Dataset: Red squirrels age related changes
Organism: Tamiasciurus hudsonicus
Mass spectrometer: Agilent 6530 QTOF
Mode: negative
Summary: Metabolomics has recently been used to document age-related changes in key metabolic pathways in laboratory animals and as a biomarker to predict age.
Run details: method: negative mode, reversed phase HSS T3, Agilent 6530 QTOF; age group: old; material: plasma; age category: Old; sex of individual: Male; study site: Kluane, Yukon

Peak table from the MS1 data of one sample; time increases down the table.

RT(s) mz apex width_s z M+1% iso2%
1539 908.599 6.5e3 5 1 62 20
1539 831.592 3.9e3 5 - - -
1539 926.564 2.3e3 5 - - -
1540 614.529 2.8e3 5 1 43 58
1540 888.550 2.5e3 4 - - -
1541 852.488 2.1e3 5 1 64 -
1541 810.520 1.8e3 5 1 47 -
1541 624.558 2.9e3 5 - - -
1542 820.550 6.9e3 6 1 53 -
1542 829.640 1.7e3 6 - - -
1543 415.228 1.6e3 6 1 38 -
1544 919.556 2.8e3 8 1 46 -
1544 885.597 2.0e3 8 - - -
1544 859.536 1.9e3 11 - - -
1544 744.556 7.0e3 5 1 61 13
1545 882.621 6.2e3 8 1 60 -
1545 904.545 1.6e3 10 1 62 -
1545 918.553 4.1e3 9 - - -
1545 891.568 1.7e3 11 - - -
1546 884.606 3.8e3 9 - - -
1546 796.548 5.5e3 6 1 52 16
1547 968.581 3.8e3 12 1 63 -
1547 890.566 3.5e3 11 - - -
1548 155.866 2.0e3 49 - - -
1549 855.659 8.3e3 6 1 60 21
1549 923.645 2.2e3 6 1 63 26
1549 701.493 2.0e3 5 1 53 53
1549 845.625 1.9e3 6 - - -
1552 778.575 3.2e3 6 1 49 18
1553 864.609 3.5e3 6 1 48 -
1554 207.923 2.7e3 35 - - -
1554 844.561 1.7e3 5 - - -
1555 776.560 4.6e3 5 1 53 -
1555 395.390 4.1e3 4 1 23 -
1556 101.024 2.5e3 45 - - -
1556 138.894 1.9e3 11 - - -
1558 348.951 1.8e3 18 - - -
1559 870.621 2.3e3 13 - - -
1559 926.610 6.8e3 13 1 60 20
1559 944.569 2.1e3 13 1 69 -
1560 848.594 5.1e3 14 1 57 49
1560 994.597 3.1e3 13 1 54 24
1560 916.581 2.4e3 14 1 55 -
1560 352.917 1.9e3 24 - - -
1561 882.624 6.1e3 6 1 65 23
1561 950.611 1.9e3 6 1 55 28
1562 303.899 1.9e3 27 - - -
1562 872.597 1.8e3 7 1 53 47
1564 164.921 1.8e3 5 - - -
1565 102.941 3.0e3 5 - - -
1565 846.617 2.0e3 5 - - -
1566 289.919 2.0e3 55 - - -
1567 866.628 2.6e3 8 - - -
1568 778.575 6.4e3 6 1 52 17
1568 159.949 1.8e3 5 - - -
1569 842.628 3.1e3 10 - - -
1569 138.894 1.8e3 20 - - -
1571 724.518 7.6e3 6 1 59 23
1571 628.544 7.1e3 6 1 44 48
1571 638.573 3.7e3 5 1 42 13
1571 843.640 1.6e3 11 - - -
1571 754.575 5.9e3 6 1 45 17
1571 822.565 1.8e3 7 1 56 -
1572 653.492 5.4e3 5 1 43 40
1573 102.941 3.0e3 5 - - -
1573 230.872 1.9e3 5 - - -
1575 173.958 2.9e3 7 - - -
1575 102.934 3.4e3 4 - - -
1576 728.561 2.3e3 6 1 43 -
1577 102.954 2.4e3 4 - - -
1577 846.621 3.1e3 7 - - -
1578 847.613 1.8e3 6 - - -
1582 259.871 1.8e3 21 - - -
1584 102.939 3.7e3 15 - - -
1584 479.320 1.7e3 20 - - -
1587 115.921 3.3e3 97 - - -
1588 818.628 3.9e3 8 1 50 19
1588 138.894 1.9e3 38 - - -
1589 899.644 2.1e3 7 - - -
1589 831.658 6.5e3 7 1 56 16
1589 730.575 3.6e3 6 1 42 15
1590 821.631 1.8e3 7 1 58 45
1590 164.924 2.0e3 7 - - -
1591 780.590 1.7e3 7 1 52 -
1595 834.624 2.2e3 8 1 54 23
1596 159.946 2.0e3 30 - - -
1597 857.675 9.5e3 7 1 60 19
1597 925.662 2.8e3 8 1 59 25
1598 847.636 2.4e3 6 1 64 -
1601 99.926 1.8e3 134 - - -
1603 770.562 3.0e3 7 1 58 23
1607 164.924 1.8e3 18 - - -
1613 860.629 2.7e3 9 1 50 -
1617 847.549 1.8e3 32 - - -
1621 200.858 3.3e3 145 - - -
1622 102.939 3.0e3 8 - - -
1624 259.872 2.1e3 40 - - -
1626 599.320 7.6e3 22 1 31 -
1627 102.954 2.4e3 4 - - -
1628 164.924 1.8e3 55 - - -
